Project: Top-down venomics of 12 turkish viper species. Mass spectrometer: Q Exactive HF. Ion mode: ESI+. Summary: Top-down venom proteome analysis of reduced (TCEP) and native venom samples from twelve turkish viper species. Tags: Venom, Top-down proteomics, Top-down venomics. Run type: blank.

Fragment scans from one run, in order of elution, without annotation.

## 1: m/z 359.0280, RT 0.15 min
dominant (>50%): 91.058 | intermediate (15-50%): 73.047 92.057 93.055 219.078 287.007 288.006 | minor (<15%): 74.047 92.061 219.077 286.009 288.010 289.004 303.329 305.017

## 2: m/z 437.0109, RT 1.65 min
dominant (>50%): 244.984 262.995 | intermediate (15-50%): 88.979 132.987 156.987 161.961 219.967 236.998 261.998 437.011 | minor (<15%): 106.989 145.966 147.003 179.972 191.972 205.951 218.988 243.988

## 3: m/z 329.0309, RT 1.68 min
dominant (>50%): 129.018 173.025 | intermediate (15-50%): 172.029 243.031 | minor (<15%): 68.998 130.022 131.015 155.015 174.029 242.034

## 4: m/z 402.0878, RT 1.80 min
dominant (>50%): 218.142 218.148 | intermediate (15-50%): 90.948 130.979 148.990 150.969 202.964 218.140 218.144 218.145 218.147 218.150 303.329 | minor (<15%): 174.969 176.985 184.953 246.954 303.332

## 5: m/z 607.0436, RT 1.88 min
dominant (>50%): 415.016 | intermediate (15-50%): 215.021 216.980 233.031 371.027 397.006 414.020 | minor (<15%): 161.047 216.982 216.988 216.990 216.991 259.011 303.330 309.026 353.016 416.017 433.027

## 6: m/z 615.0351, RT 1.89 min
dominant (>50%): 205.002 248.992 | intermediate (15-50%): 143.002 161.012 186.992 215.016 223.013 267.002 311.935 312.942 404.998 | minor (<15%): 116.986 218.058 218.060 255.018 317.018 318.997 423.008

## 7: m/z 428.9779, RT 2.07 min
dominant (>50%): 156.998 182.977 183.977 184.974 223.008 224.011 225.005 225.024 226.024 227.021 241.019 243.016 268.001 321.975 | intermediate (15-50%): 226.027 242.022 274.988 365.965

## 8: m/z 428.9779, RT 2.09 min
dominant (>50%): 156.998 182.977 223.008 225.024 241.019 251.003 266.998 320.972 | intermediate (15-50%): 116.966 197.029 207.013 248.987 269.014 276.982 294.993 338.983 364.962 366.978

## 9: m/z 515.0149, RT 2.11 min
dominant (>50%): 269.014 340.998 | intermediate (15-50%): 203.003 243.034 251.003 254.998 297.008 | minor (<15%): 154.982 166.982 182.977 184.993 219.133 268.017 278.998 296.972 322.988 340.002 359.009

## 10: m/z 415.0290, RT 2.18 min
dominant (>50%): 169.011 | intermediate (15-50%): 154.995 241.013 311.018 | minor (<15%): 125.021 170.014 195.007 197.006 215.016 240.016 293.008 310.022 355.008

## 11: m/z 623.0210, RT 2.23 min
dominant (>50%): 274.988 412.984 430.994 | intermediate (15-50%): 273.992 292.999 429.998 | minor (<15%): 230.981 230.998 248.992 256.978 275.992 292.002 344.994 394.973 411.987 413.987 431.998 454.010

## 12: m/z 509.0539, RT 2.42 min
dominant (>50%): 179.023 218.063 | intermediate (15-50%): 161.012 197.033 218.061 218.066 218.068 218.069 218.070 247.049 303.329 335.029 | minor (<15%): 74.097 98.976 203.023 219.054 221.033 291.039

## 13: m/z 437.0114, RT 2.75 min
dominant (>50%): 244.984 262.995 | intermediate (15-50%): 88.979 132.987 156.987 236.998 261.998 437.011 | minor (<15%): 103.013 106.989 147.003 172.999 208.973 219.138 219.140 243.988 263.998 298.969

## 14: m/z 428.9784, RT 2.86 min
dominant (>50%): 91.058 359.029 | intermediate (15-50%): 73.047 156.998 167.056 182.977 197.029 219.138 219.169 223.008 225.024 241.019 251.003 266.998 294.993 320.972 338.983 364.962

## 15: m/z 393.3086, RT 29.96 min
dominant (>50%): 126.053 290.246 335.303 393.309 | intermediate (15-50%): 218.784 268.264 336.307 | minor (<15%): 74.097 80.948 196.980 218.782 218.786 218.813 218.815 218.816 269.267 291.249 303.329

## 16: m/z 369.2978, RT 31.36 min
dominant (>50%): 116.053 369.298 | intermediate (15-50%): 134.063 | minor (<15%): 93.037 219.159 306.279

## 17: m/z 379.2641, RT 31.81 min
dominant (>50%): 379.264 | minor (<15%): 69.071 71.086 74.097 80.948 83.086 89.060 90.977 95.086 109.102 111.081 121.101 149.060 256.264 262.952 303.329 303.331 336.741

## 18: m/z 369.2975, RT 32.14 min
dominant (>50%): 116.053 369.298 | intermediate (15-50%): 134.063 | minor (<15%): 75.027 91.058 93.037 117.053 117.056 285.010

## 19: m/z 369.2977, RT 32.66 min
dominant (>50%): 116.053 369.298 | intermediate (15-50%): 134.063 | minor (<15%): 75.027 93.037 117.052 117.056 219.156

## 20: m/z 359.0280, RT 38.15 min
dominant (>50%): 91.058 219.143 | intermediate (15-50%): 73.047 92.057 92.061 93.055 219.142 219.175 219.176 287.007 288.006 303.331 | minor (<15%): 219.140 219.172 286.009 288.010 289.003 306.016
